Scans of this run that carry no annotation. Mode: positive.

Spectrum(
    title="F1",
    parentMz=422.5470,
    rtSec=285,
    productMz=np.array([99.986, 100.992, 131.000, 149.012, 181.937, 191.026, 229.014, 245.942, 264.942, 271.253, 272.105, 299.897, 303.002, 313.737, 347.221, 354.129, 355.197, 377.025]),
    RelativeIntensity=np.array([32, 27, 100, 41, 32, 23, 22, 25, 34, 41, 27, 37, 27, 33, 30, 34, 23, 26])
)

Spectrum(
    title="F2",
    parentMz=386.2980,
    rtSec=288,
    productMz=np.array([83.087, 95.082, 99.976, 165.164, 183.172, 184.184, 187.076, 245.925, 254.931, 279.243, 296.968, 305.955, 312.923, 315.058, 318.981, 327.215, 340.032, 363.238]),
    RelativeIntensity=np.array([64, 98, 50, 100, 55, 70, 68, 68, 70, 52, 52, 55, 66, 55, 57, 64, 59, 79])
)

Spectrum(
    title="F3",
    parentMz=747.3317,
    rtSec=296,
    productMz=np.array([164.917, 177.051, 198.120, 241.132, 271.156, 299.140, 311.861, 407.098, 461.117, 461.185, 462.209, 512.034, 622.032, 622.907, 626.923, 643.018, 706.014, 714.183]),
    RelativeIntensity=np.array([8, 7, 9, 20, 15, 100, 7, 9, 9, 39, 15, 9, 17, 8, 12, 10, 11, 8])
)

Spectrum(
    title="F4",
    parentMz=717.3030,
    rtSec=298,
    productMz=np.array([211.128, 213.127, 225.104, 271.150, 299.141, 300.143, 301.157, 336.859, 402.492, 431.184, 451.426, 508.511, 516.288, 534.420, 585.267, 586.275, 657.828, 669.037]),
    RelativeIntensity=np.array([11, 10, 13, 10, 100, 15, 25, 8, 8, 29, 10, 9, 7, 12, 17, 12, 8, 10])
)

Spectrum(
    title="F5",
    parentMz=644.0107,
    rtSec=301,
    productMz=np.array([154.987, 184.070, 191.004, 208.118, 286.881, 297.048, 306.927, 350.041, 350.098, 419.964, 426.947, 443.032, 484.417, 535.013, 549.061, 600.723, 622.025, 644.011]),
    RelativeIntensity=np.array([7, 11, 11, 12, 9, 9, 10, 11, 7, 8, 8, 11, 9, 11, 9, 10, 10, 100])
)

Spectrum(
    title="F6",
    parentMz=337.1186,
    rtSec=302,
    productMz=np.array([121.101, 131.998, 149.013, 155.177, 185.036, 199.031, 213.086, 230.070, 234.198, 243.120, 270.178, 272.217, 283.146, 285.224, 297.009, 319.266, 321.042, 326.113]),
    RelativeIntensity=np.array([61, 63, 61, 61, 58, 54, 68, 71, 83, 68, 88, 85, 71, 100, 88, 54, 66, 63])
)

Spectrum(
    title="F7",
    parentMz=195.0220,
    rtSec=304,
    productMz=np.array([99.986, 119.020, 135.046, 149.009, 158.033, 161.052, 167.073, 168.071, 177.003, 177.160, 182.107, 188.950, 191.102]),
    RelativeIntensity=np.array([18, 19, 56, 44, 14, 20, 100, 16, 18, 18, 15, 12, 12])
)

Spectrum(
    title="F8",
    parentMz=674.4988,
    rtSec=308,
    productMz=np.array([117.087, 238.854, 248.954, 318.065, 368.162, 370.358, 410.041, 426.948, 433.507, 436.875, 609.115, 609.901, 622.020, 628.009, 632.049, 650.934, 657.471, 674.498]),
    RelativeIntensity=np.array([49, 46, 74, 49, 43, 49, 69, 46, 54, 56, 44, 43, 51, 79, 44, 46, 100, 59])
)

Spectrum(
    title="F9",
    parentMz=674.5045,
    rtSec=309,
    productMz=np.array([189.165, 288.858, 307.086, 325.169, 330.195, 347.874, 527.902, 531.124, 551.572, 556.949, 588.004, 588.930, 595.170, 628.767, 647.556, 672.282, 672.919, 674.514]),
    RelativeIntensity=np.array([38, 37, 42, 54, 42, 45, 38, 41, 48, 37, 44, 44, 44, 46, 49, 37, 46, 100])
)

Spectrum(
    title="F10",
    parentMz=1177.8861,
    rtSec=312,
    productMz=np.array([357.280, 358.282, 375.291, 785.597, 786.595, 787.599]),
    RelativeIntensity=np.array([100, 26, 7, 22, 12, 5])
)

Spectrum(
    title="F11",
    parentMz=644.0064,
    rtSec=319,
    productMz=np.array([150.988, 157.029, 238.957, 287.971, 308.080, 313.105, 337.115, 346.928, 368.671, 390.826, 403.359, 435.394, 490.670, 499.399, 508.504, 551.262, 560.994, 644.012]),
    RelativeIntensity=np.array([7, 8, 11, 9, 7, 8, 11, 11, 8, 7, 10, 8, 7, 8, 7, 9, 7, 100])
)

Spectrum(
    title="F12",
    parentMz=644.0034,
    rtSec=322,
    productMz=np.array([169.024, 200.997, 279.044, 281.044, 314.979, 322.166, 331.048, 390.946, 467.312, 493.594, 508.508, 512.995, 526.966, 551.189, 552.601, 587.125, 596.192, 644.010]),
    RelativeIntensity=np.array([9, 8, 8, 5, 6, 7, 11, 7, 6, 7, 6, 5, 7, 6, 6, 8, 6, 100])
)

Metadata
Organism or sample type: Homo sapiens
MS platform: impact
This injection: clinical group: healthy; material: feces; method: C18 reverse phase, ESI positive, Maxis Impact HD; time: day 2; extract: ethanol-water (9:1)
Dataset: Malawi Legume Study
